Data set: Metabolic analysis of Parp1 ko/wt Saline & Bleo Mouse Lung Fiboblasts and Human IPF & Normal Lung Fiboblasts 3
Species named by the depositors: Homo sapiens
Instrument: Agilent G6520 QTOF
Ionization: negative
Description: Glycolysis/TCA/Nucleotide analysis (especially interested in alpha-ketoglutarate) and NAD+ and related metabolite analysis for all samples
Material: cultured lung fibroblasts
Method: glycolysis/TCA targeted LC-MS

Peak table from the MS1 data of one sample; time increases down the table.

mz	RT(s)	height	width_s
282.083	406	1.7e3	16
318.064	406	8.0e2	8
250.037	406	6.0e2	41
199.006	407	1.1e3	49
1046.005	408	8.4e2	93
151.048	408	8.0e2	12
317.117	408	6.9e2	12
341.002	408	6.1e2	10
294.069	409	1.9e3	87
693.969	409	1.2e3	48
274.052	409	8.0e2	26
271.086	409	7.1e2	26
177.038	409	6.4e2	7
258.920	410	6.9e2	8
282.250	410	5.9e2	14
129.089	411	1.2e3	17
305.020	411	9.8e2	14
269.248	411	8.5e2	9
173.115	411	7.9e2	13
176.988	412	9.9e2	38
185.151	412	7.4e2	12
213.148	413	6.5e2	29
339.030	414	8.1e2	37
298.996	415	7.7e2	15
150.040	415	6.3e2	16
239.081	416	1.5e3	20
293.076	417	7.2e2	52
263.050	418	1.1e3	6
174.992	418	7.9e2	23
199.132	418	7.1e2	12
253.143	418	6.8e2	8
151.050	418	6.6e2	8
129.053	419	1.4e3	15
311.168	419	8.1e2	21
325.016	419	6.8e2	49
265.150	419	6.5e2	10
263.053	420	1.2e3	38
305.017	420	9.7e2	21
345.083	420	6.7e2	15
199.168	421	1.1e3	30
149.047	421	8.9e2	31
1007.994	421	7.7e2	11
994.032	421	5.8e2	33
279.228	422	5.9e2	9
999.015	423	8.7e2	60
593.978	423	7.1e2	61
345.141	423	6.1e2	15
235.180	424	8.3e2	57
174.994	424	8.1e2	15
481.964	425	6.9e2	20
216.036	425	6.5e2	8
180.037	425	6.1e2	7
173.116	426	8.8e2	13
147.045	426	8.2e2	20
388.815	426	6.7e2	18
187.132	426	6.4e2	18
420.109	426	6.1e2	24
152.932	426	6.0e2	37
149.044	427	8.4e2	14
305.241	427	5.7e2	9
469.941	428	6.8e2	32
177.041	428	6.2e2	10
969.000	429	6.9e2	33
757.978	429	6.7e2	22
603.962	429	6.2e2	14
271.086	429	6.1e2	19
187.098	430	8.1e2	15
377.089	430	7.0e2	10
237.079	431	6.6e2	6
227.202	434	1.7e3	33
183.004	435	1.0e3	12
211.069	435	6.5e2	10
223.061	436	7.7e2	10
129.088	437	1.2e3	15
417.070	437	7.0e2	32
199.131	437	6.5e2	6
221.081	438	6.3e2	16
154.946	439	1.2e3	71
151.048	440	7.5e2	19
223.019	440	6.7e2	27
248.044	441	1.1e3	14
299.005	441	9.6e2	10
1034.985	441	5.7e2	56
208.070	442	1.4e3	105
908.056	442	9.4e2	12
269.250	442	7.3e2	5
308.115	442	6.5e2	9
969.008	442	6.3e2	6
239.084	443	1.1e3	11
136.032	443	9.3e2	44
92.927	443	7.8e2	33
177.037	443	7.4e2	16
380.982	443	6.1e2	21
237.078	444	5.9e2	9
235.178	445	9.1e2	30
766.536	445	6.0e2	33
293.176	446	9.1e2	43
269.245	446	7.0e2	10
289.102	446	1.1e3	21
249.975	447	6.4e2	43
199.169	448	1.0e3	13
305.247	448	7.2e2	49
177.041	448	6.3e2	21
223.065	449	7.4e2	9
239.087	451	1.3e3	9
208.934	451	1.0e3	33
274.053	452	7.3e2	37
325.015	454	7.1e2	35
263.052	455	1.4e3	26
116.971	456	1.3e3	39
183.004	456	1.0e3	39
249.972	456	6.3e2	13
757.980	456	6.1e2	31
185.150	456	5.8e2	20
248.042	457	1.1e3	21
239.093	457	1.0e3	10
204.981	457	5.8e2	12
262.064	457	5.8e2	11
289.107	458	6.1e2	15
174.992	459	7.6e2	13
159.101	459	7.4e2	16
269.248	459	6.5e2	6
177.092	460	7.2e2	9
237.079	460	6.7e2	29
593.981	460	5.9e2	12
280.974	460	5.8e2	14
201.111	461	7.4e2	10
173.081	462	1.1e3	9
199.166	462	1.1e3	20
305.017	462	9.0e2	9
152.933	462	6.2e2	9
211.085	463	8.1e2	7
286.102	463	5.8e2	33
281.247	464	1.8e3	75
351.034	464	1.5e3	16
151.044	464	1.1e3	26
133.993	464	7.6e2	10
88.040	464	7.1e2	16
469.360	465	7.7e2	10
379.245	466	7.4e2	9
380.986	466	7.1e2	17
176.989	467	1.1e3	13
185.152	467	6.4e2	10
241.218	468	1.8e3	27
1046.013	469	8.6e2	8
299.002	469	7.3e2	9
1151.705	470	1.1e3	17
235.181	470	7.9e2	9
177.042	470	7.4e2	14
498.287	471	1.9e3	16
227.201	471	1.7e3	160
154.947	471	1.2e3	34
519.183	471	7.4e2	11
856.980	472	1.8e3	121
1005.965	472	1.7e3	12
603.961	472	1.7e3	8
796.020	472	1.6e3	4
1176.238	472	1.6e3	4
347.011	472	1.2e3	11
357.931	472	1.2e3	37
242.177	472	1.2e3	9
481.961	472	1.2e3	11
469.945	472	1.1e3	9
150.933	472	1.0e3	21
968.997	472	9.4e2	55
113.021	472	9.4e2	16
882.999	472	8.9e2	12
187.100	472	8.7e2	28
503.966	472	8.1e2	7
1010.017	472	7.9e2	22
361.085	472	7.6e2	8
924.042	472	7.2e2	6
909.986	472	6.7e2	10
152.933	472	6.7e2	28
694.963	472	6.6e2	7
709.935	472	6.6e2	14
1080.010	472	6.3e2	19
265.147	472	6.3e2	15
1005.010	472	6.2e2	44
1022.032	472	5.9e2	7
137.024	473	1.8e3	13
177.089	473	9.9e2	29
223.021	473	8.6e2	12
201.113	473	7.5e2	14
230.987	473	6.4e2	10
148.042	474	8.7e2	26
1050.059	475	1.2e3	29
208.072	475	1.2e3	7
616.233	475	1.0e3	19
233.095	475	7.5e2	16
269.246	475	7.3e2	26
127.086	475	7.1e2	12
657.274	475	6.4e2	20
136.030	475	6.3e2	9
262.068	475	6.3e2	9
379.248	476	8.0e2	13
201.111	476	6.9e2	11
1007.998	477	1.2e3	74
173.042	477	8.1e2	17
114.054	477	7.9e2	9
223.017	477	7.2e2	9
365.069	478	7.5e2	17
617.236	478	5.7e2	12
233.093	479	1.0e3	10
225.083	479	9.0e2	28
307.267	479	8.8e2	23
199.167	479	7.9e2	15
386.103	479	7.4e2	11
664.417	480	1.2e3	18
392.188	480	8.9e2	12
316.113	480	8.6e2	11
392.182	481	1.1e3	8
168.101	481	9.8e2	14
994.028	481	6.4e2	52
187.095	483	1.0e3	18
984.993	483	6.1e2	23
230.139	484	8.6e2	7
415.214	484	7.8e2	12
593.977	484	7.5e2	6
341.209	484	6.2e2	12
201.035	484	6.0e2	19
270.206	485	1.7e3	12
584.328	485	1.1e3	16
168.103	485	8.8e2	19
235.176	485	5.8e2	7
299.001	486	7.5e2	35
179.057	487	1.1e3	10
353.122	487	7.2e2	11
388.194	488	1.3e3	5
185.120	488	1.2e3	21
205.087	488	1.1e3	10
195.068	488	9.6e2	12
225.086	488	8.6e2	8
245.126	488	6.0e2	8
333.092	489	1.7e3	11
571.289	489	1.5e3	14
159.102	489	1.4e3	28
353.117	489	1.1e3	9
199.171	489	8.7e2	9
271.206	489	7.3e2	11
271.084	490	8.7e2	48
263.052	490	7.4e2	20
189.118	490	5.7e2	9
262.072	491	7.6e2	18
148.045	491	6.7e2	9
347.012	491	6.6e2	18
333.206	492	1.6e3	15
249.973	492	7.0e2	24
1034.989	492	6.3e2	37
187.060	493	1.0e3	16
239.077	493	7.9e2	13
209.073	493	7.4e2	16
864.573	493	5.8e2	8
315.183	494	1.8e3	9
390.194	494	9.0e2	11
305.022	494	8.0e2	6
1036.058	495	7.1e2	28
179.054	496	1.1e3	25
187.094	496	1.1e3	4
822.560	496	1.0e3	11
353.228	496	9.5e2	20
151.041	496	6.9e2	7
349.200	497	9.7e2	13
155.068	497	7.0e2	6
272.186	497	6.4e2	10
385.179	497	6.0e2	11
1005.971	498	1.4e3	98
796.542	498	1.1e3	9
174.991	498	8.8e2	40
242.078	498	8.7e2	15
195.029	498	7.3e2	12
603.954	498	7.2e2	10
822.543	499	1.1e3	10
388.821	499	7.7e2	12
305.016	499	7.3e2	5
121.030	500	1.5e3	8
832.512	500	1.0e3	19
820.536	500	9.0e2	22
215.163	500	7.2e2	5
824.550	500	5.7e2	18
173.116	501	1.8e3	7
840.567	501	1.5e3	25
389.201	501	1.2e3	5
796.526	502	1.2e3	16
185.012	502	1.2e3	10
794.531	502	9.4e2	16
780.022	503	7.2e2	17
152.931	503	6.8e2	16
807.502	503	6.1e2	16
858.979	503	6.0e2	19
208.070	504	1.2e3	67
329.184	504	9.7e2	15
833.515	504	6.3e2	19
177.044	505	9.3e2	5
187.096	506	1.1e3	27
305.021	506	1.1e3	12
223.020	506	8.9e2	22
357.928	506	8.3e2	25
1036.070	506	7.1e2	17
187.127	506	6.3e2	9
130.055	507	1.1e3	12
145.086	508	1.8e3	41
383.243	508	1.3e3	20
235.180	508	1.1e3	52
806.496	508	9.5e2	18
481.963	508	6.3e2	41
116.075	509	1.6e3	24
157.048	509	5.7e2	19
815.557	510	7.5e2	30
305.248	510	7.0e2	30
241.087	510	6.9e2	13
709.941	510	5.7e2	15
782.496	511	1.7e3	22
170.081	511	6.7e2	17
301.159	512	1.7e3	18
419.221	512	8.9e2	18
169.086	512	6.6e2	6
164.033	512	5.9e2	14
199.097	513	6.9e2	19
158.083	513	6.7e2	10
182.045	513	5.9e2	13
279.079	514	1.7e3	15
798.530	514	6.2e2	18
772.514	515	1.2e3	17
351.215	515	9.3e2	9
1046.006	515	8.2e2	25
113.022	515	7.5e2	18
92.927	515	6.0e2	10
347.008	516	1.1e3	65
746.512	516	6.9e2	7
340.998	516	6.1e2	6
828.985	516	5.8e2	25
174.992	517	6.0e2	8
763.521	519	7.6e2	23
316.114	519	5.8e2	23
177.044	520	7.1e2	11
242.079	520	7.0e2	8
293.174	520	6.3e2	9
791.548	520	6.0e2	28
223.019	521	9.0e2	17
203.085	521	6.3e2	13
171.063	521	6.3e2	21
380.984	521	5.9e2	12
268.078	522	1.1e3	12
183.102	522	7.3e2	18
311.167	522	7.1e2	53
165.057	523	1.3e3	16
776.534	523	6.2e2	27
116.971	524	1.2e3	62
824.544	525	1.0e3	25
280.150	526	1.0e3	18
249.974	526	5.8e2	26
262.065	526	5.8e2	12
165.054	527	8.2e2	7
305.244	527	5.7e2	9
206.082	528	1.5e3	17
164.070	528	1.3e3	29
143.071	528	9.9e2	16
143.069	529	1.2e3	24
176.987	529	1.1e3	38
351.217	529	8.8e2	21
340.995	529	7.9e2	7
603.952	529	6.7e2	17
142.019	529	6.6e2	19
279.155	529	6.4e2	18
183.001	529	6.2e2	7
746.499	530	1.5e3	20
281.248	530	1.5e3	17
129.089	530	1.2e3	35
1007.997	530	7.3e2	43
263.053	532	1.0e3	22
599.319	533	5.8e2	21
236.093	534	1.8e3	13
796.023	534	9.3e2	37
279.231	534	6.3e2	16
189.112	535	1.2e3	16
345.084	536	7.5e2	13
856.979	537	1.1e3	45
181.012	537	9.0e2	10
734.497	537	7.7e2	12
999.015	537	7.7e2	89
173.105	537	5.8e2	5
391.284	538	1.1e3	19
299.003	538	1.0e3	32
1046.010	538	7.4e2	12
427.261	538	7.0e2	18
884.005	538	6.3e2	38
325.187	538	5.7e2	9
481.961	538	5.7e2	19
305.042	539	1.4e3	10
154.945	539	1.3e3	60
202.108	540	1.6e3	24
253.217	540	1.2e3	78
131.071	540	7.7e2	7
74.025	541	1.8e3	16
157.086	541	1.3e3	19
339.032	541	1.2e3	21
181.006	541	9.1e2	13
262.066	542	1.0e3	25
208.934	542	1.0e3	30
